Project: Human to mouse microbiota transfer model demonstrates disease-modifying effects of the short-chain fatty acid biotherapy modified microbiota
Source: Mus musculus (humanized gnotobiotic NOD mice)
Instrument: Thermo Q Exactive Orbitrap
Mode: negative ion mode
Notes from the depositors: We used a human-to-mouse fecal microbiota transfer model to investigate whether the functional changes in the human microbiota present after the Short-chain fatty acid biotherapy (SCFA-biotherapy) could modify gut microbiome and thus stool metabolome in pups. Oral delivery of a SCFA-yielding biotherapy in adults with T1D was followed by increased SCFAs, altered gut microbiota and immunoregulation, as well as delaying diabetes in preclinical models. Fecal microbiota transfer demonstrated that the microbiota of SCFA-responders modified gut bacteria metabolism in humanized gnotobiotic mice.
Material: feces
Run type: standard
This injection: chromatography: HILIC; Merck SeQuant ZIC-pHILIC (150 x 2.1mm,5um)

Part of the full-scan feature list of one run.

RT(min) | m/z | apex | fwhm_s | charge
15.67 | 147.0298 | 3.8e7 | 14 | 1
15.67 | 117.0192 | 1.1e6 | 14 | 1
15.67 | 740.4950 | 3.2e5 | 36 | 1
15.67 | 129.0350 | 2.5e5 | 7 | -
15.69 | 141.0193 | 3.9e6 | 15 | 1
15.69 | 514.3245 | 1.7e6 | 75 | 1
15.69 | 103.0400 | 2.6e5 | 16 | -
15.70 | 97.0294 | 1.1e6 | 16 | 1
15.72 | 147.0202 | 3.3e5 | 14 | -
15.72 | 147.0420 | 2.8e5 | 16 | -
15.97 | 322.0445 | 1.4e6 | 19 | 1
16.05 | 229.0118 | 8.3e5 | 18 | 1
16.09 | 286.0786 | 5.6e5 | 93 | -
16.25 | 141.0193 | 7.4e6 | 14 | 1
16.25 | 97.0294 | 1.9e6 | 14 | 1
16.28 | 145.0142 | 3.1e6 | 14 | 1
16.28 | 101.0243 | 4.3e5 | 14 | 1
16.29 | 445.0528 | 5.1e5 | 14 | -
16.34 | 116.9595 | 5.9e5 | 231 | -
16.39 | 103.0036 | 1.3e7 | 13 | 1
16.42 | 204.9132 | 4.1e5 | 227 | -
16.47 | 310.8776 | 3.2e5 | 222 | -
16.52 | 244.9057 | 2.8e5 | 224 | -
16.64 | 133.0142 | 1.1e6 | 14 | 1
16.69 | 96.9697 | 6.4e5 | 128 | -
16.74 | 115.0036 | 9.5e6 | 14 | 1
16.74 | 160.9494 | 4.4e5 | 223 | -
16.75 | 98.9668 | 2.6e5 | 146 | -
17.04 | 219.5626 | 9.7e5 | 15 | 2
17.06 | 440.1322 | 1.5e6 | 17 | 1
17.25 | 149.0091 | 5.4e5 | 25 | -
17.81 | 262.9073 | 4.0e5 | 303 | -
17.82 | 288.8856 | 3.1e5 | 159 | -
17.89 | 222.9149 | 6.7e5 | 304 | 1
17.89 | 328.8789 | 4.8e5 | 323 | -
17.97 | 172.9579 | 6.5e5 | 175 | -
18.18 | 166.9752 | 2.4e5 | 24 | -
18.40 | 363.0347 | 1.8e6 | 16 | 1
18.40 | 96.9697 | 5.5e5 | 14 | -
18.42 | 181.0138 | 3.3e5 | 17 | 2
18.42 | 385.0166 | 2.3e5 | 16 | 1
18.61 | 258.8815 | 2.4e5 | 193 | -
18.65 | 192.9101 | 2.9e5 | 81 | -
18.66 | 224.9063 | 5.0e5 | 110 | -
18.71 | 173.0091 | 1.8e6 | 13 | 1
18.72 | 129.0193 | 5.2e5 | 14 | 1
18.74 | 158.9345 | 7.2e5 | 68 | -
18.74 | 98.9558 | 4.3e5 | 28 | -
18.76 | 194.9274 | 7.2e5 | 17 | -
18.77 | 96.9600 | 8.4e6 | 29 | -
18.77 | 216.9093 | 8.5e5 | 23 | -
18.79 | 118.9420 | 1.9e6 | 42 | -
18.79 | 260.8731 | 6.1e5 | 31 | -
18.79 | 152.9176 | 5.1e5 | 36 | -
18.79 | 174.9373 | 2.3e5 | 14 | -
18.80 | 380.8223 | 2.4e5 | 29 | -
18.82 | 238.8914 | 3.7e5 | 34 | -
19.16 | 264.8987 | 2.5e5 | 128 | -
19.24 | 96.9697 | 5.5e5 | 36 | -
19.48 | 228.9318 | 4.5e5 | 211 | -
19.51 | 487.3055 | 3.9e5 | 134 | -
19.70 | 146.9660 | 2.3e5 | 109 | -
19.82 | 96.9697 | 5.6e5 | 29 | -
19.83 | 173.0090 | 8.6e6 | 10 | 1
19.83 | 129.0193 | 6.9e6 | 10 | 1
19.83 | 85.0293 | 4.5e5 | 10 | 1
20.12 | 172.9578 | 4.9e5 | 389 | -
20.31 | 96.9697 | 5.7e5 | 31 | -
20.33 | 162.9600 | 4.0e5 | 358 | -
20.57 | 394.8506 | 3.0e5 | 316 | -
20.89 | 96.9696 | 5.6e5 | 17 | -
21.19 | 96.9696 | 6.1e5 | 5 | -
21.19 | 281.1077 | 3.8e5 | 44 | 1
21.21 | 263.0972 | 4.6e5 | 40 | 1
21.39 | 96.9696 | 6.0e5 | 14 | -
21.39 | 262.9073 | 4.2e5 | 476 | -
21.50 | 328.8790 | 4.4e5 | 477 | -
21.51 | 116.9285 | 1.8e6 | 39 | -
21.51 | 194.9057 | 1.0e6 | 38 | -
21.53 | 134.8946 | 3.6e5 | 38 | -
21.53 | 235.9045 | 3.4e5 | 425 | -
21.55 | 288.8864 | 3.6e5 | 434 | -
21.58 | 255.9008 | 3.2e5 | 425 | -
21.58 | 285.8782 | 2.3e5 | 97 | -
21.61 | 90.9713 | 2.5e6 | 255 | -
21.66 | 222.9148 | 7.9e5 | 478 | 1
26.18 | 190.9186 | 2.3e5 | 354 | -
26.21 | 90.9713 | 2.7e6 | 229 | -
26.26 | 134.9612 | 3.9e5 | 414 | -
26.31 | 156.9431 | 1.4e6 | 484 | -
26.33 | 256.8901 | 3.4e5 | 366 | 1
26.33 | 164.9393 | 2.4e5 | 348 | -
27.07 | 146.9658 | 2.2e6 | 7 | -
27.07 | 167.9316 | 9.3e5 | 7 | -
27.10 | 169.9287 | 3.1e5 | 7 | -
27.12 | 96.9696 | 2.1e6 | 14 | -
27.12 | 98.9667 | 7.5e5 | 10 | -
27.13 | 98.0246 | 5.0e5 | 13 | -
27.13 | 113.0355 | 4.4e5 | 15 | -
27.13 | 111.0199 | 3.6e5 | 15 | -
27.13 | 99.0199 | 3.5e5 | 15 | -
27.13 | 188.8973 | 3.0e5 | 6 | -
27.13 | 137.0355 | 2.8e5 | 26 | -
27.15 | 293.1757 | 2.5e6 | 12 | 1
27.15 | 235.9534 | 2.1e6 | 8 | -
27.15 | 208.9344 | 1.3e6 | 8 | -
27.15 | 236.1052 | 7.5e5 | 11 | -
27.15 | 313.9307 | 6.5e5 | 8 | 1
27.15 | 210.9314 | 5.4e5 | 8 | -
27.15 | 286.9117 | 4.0e5 | 6 | -
27.17 | 256.9192 | 3.1e6 | 6 | -
27.17 | 258.9164 | 1.2e6 | 7 | 1
27.17 | 334.8964 | 1.1e6 | 6 | 1
27.17 | 166.9836 | 5.6e5 | 12 | -
27.17 | 232.9245 | 4.1e5 | 8 | -
27.17 | 94.9924 | 3.6e5 | 6 | -
27.17 | 171.1389 | 3.3e5 | 9 | 1
27.17 | 257.9187 | 2.6e5 | 6 | -
27.18 | 172.9577 | 1.9e6 | 9 | -
27.18 | 254.8818 | 8.2e5 | 6 | -
27.18 | 154.9472 | 7.6e5 | 10 | -
27.18 | 252.8839 | 6.8e5 | 6 | -
27.18 | 122.0359 | 5.3e5 | 13 | -
27.18 | 125.0355 | 4.3e5 | 14 | -
27.18 | 107.0249 | 3.8e5 | 12 | -
27.18 | 134.9730 | 3.7e5 | 7 | -
27.18 | 97.0406 | 3.5e5 | 15 | -
27.18 | 108.0202 | 3.2e5 | 15 | -
27.18 | 134.0359 | 3.0e5 | 15 | -
27.18 | 92.0253 | 2.9e5 | 16 | -
27.18 | 121.0294 | 2.5e5 | 33 | -
27.18 | 194.9396 | 2.4e5 | 8 | -
27.18 | 330.8612 | 2.4e5 | 6 | 1
27.18 | 127.0512 | 2.3e5 | 15 | -
27.20 | 94.9805 | 3.0e7 | 10 | 1
27.20 | 95.9800 | 1.6e6 | 9 | 1
27.20 | 136.0515 | 5.7e5 | 17 | 1
27.20 | 328.9247 | 2.9e5 | 8 | 1
27.20 | 140.0464 | 2.4e5 | 14 | -
27.21 | 276.9314 | 4.9e5 | 8 | -
27.21 | 250.9476 | 2.7e5 | 10 | -
27.23 | 198.9542 | 3.5e5 | 12 | -
27.23 | 91.0300 | 2.7e5 | 14 | -
27.24 | 109.0406 | 8.6e5 | 16 | -
27.24 | 148.0515 | 3.2e5 | 18 | -
27.26 | 230.1547 | 2.4e5 | 11 | 1
27.27 | 94.9926 | 6.8e5 | 6 | -
27.27 | 172.9699 | 3.5e5 | 19 | -
27.27 | 110.0358 | 2.3e5 | 15 | -
27.27 | 124.0515 | 2.3e5 | 17 | -
27.37 | 166.0541 | 6.1e6 | 38 | 1
27.37 | 94.9928 | 7.1e5 | 20 | -
27.37 | 531.2548 | 4.5e5 | 29 | 1
27.38 | 235.1212 | 2.1e6 | 26 | 1
27.38 | 533.2525 | 5.1e5 | 21 | 1
27.40 | 106.0409 | 2.2e6 | 15 | -
27.40 | 221.1546 | 2.1e6 | 25 | -
27.40 | 220.1467 | 6.2e5 | 20 | -
27.40 | 107.0361 | 4.7e5 | 5 | -
27.40 | 233.1545 | 4.1e5 | 27 | -
27.40 | 276.1967 | 3.9e5 | 20 | 1
27.40 | 132.0566 | 3.7e5 | 14 | -
27.40 | 163.0624 | 2.9e5 | 19 | -
27.40 | 246.1497 | 2.8e5 | 17 | -
27.40 | 145.0517 | 2.7e5 | 15 | -
27.40 | 206.0467 | 2.4e5 | 39 | -
27.41 | 292.1916 | 1.1e6 | 23 | 1
27.41 | 495.3227 | 4.3e5 | 24 | -
27.41 | 138.0195 | 3.3e5 | 38 | -
27.41 | 91.0219 | 3.0e5 | 31 | -
27.43 | 235.1701 | 9.1e5 | 20 | 1
27.43 | 160.0767 | 2.3e5 | 18 | -
27.46 | 452.3316 | 4.2e6 | 53 | 1
27.47 | 381.2028 | 5.0e5 | 31 | -
27.47 | 103.0399 | 2.9e5 | 58 | -
27.47 | 250.0366 | 2.3e5 | 38 | -
27.49 | 283.2640 | 7.3e6 | 36 | 1
27.49 | 488.3084 | 8.3e5 | 52 | -
27.50 | 451.3283 | 1.5e7 | 53 | -
27.50 | 513.3287 | 9.3e6 | 50 | -
27.50 | 199.1702 | 1.8e6 | 40 | 1
27.50 | 106.0409 | 1.1e6 | 6 | -
27.50 | 205.1596 | 1.1e6 | 23 | -
27.50 | 237.1241 | 6.9e5 | 41 | -
27.50 | 473.3105 | 6.0e5 | 73 | 1
27.50 | 288.1563 | 4.9e5 | 24 | 1
27.50 | 222.1582 | 3.4e5 | 24 | -
27.50 | 133.0658 | 2.6e5 | 17 | -
27.52 | 255.2327 | 1.9e7 | 42 | 1
27.52 | 225.1607 | 9.8e6 | 32 | 1
27.52 | 740.4985 | 3.3e6 | 80 | 1
27.52 | 261.1372 | 2.7e5 | 24 | -
27.52 | 107.0362 | 2.4e5 | 10 | -
27.54 | 514.3249 | 1.2e7 | 79 | -
27.54 | 489.3028 | 1.1e6 | 40 | 1
27.54 | 241.2172 | 3.9e5 | 42 | -
27.54 | 159.0846 | 2.9e5 | 17 | -
27.54 | 512.3448 | 2.3e5 | 21 | -
27.55 | 487.3052 | 2.7e6 | 63 | -
27.55 | 281.2485 | 8.8e5 | 39 | -
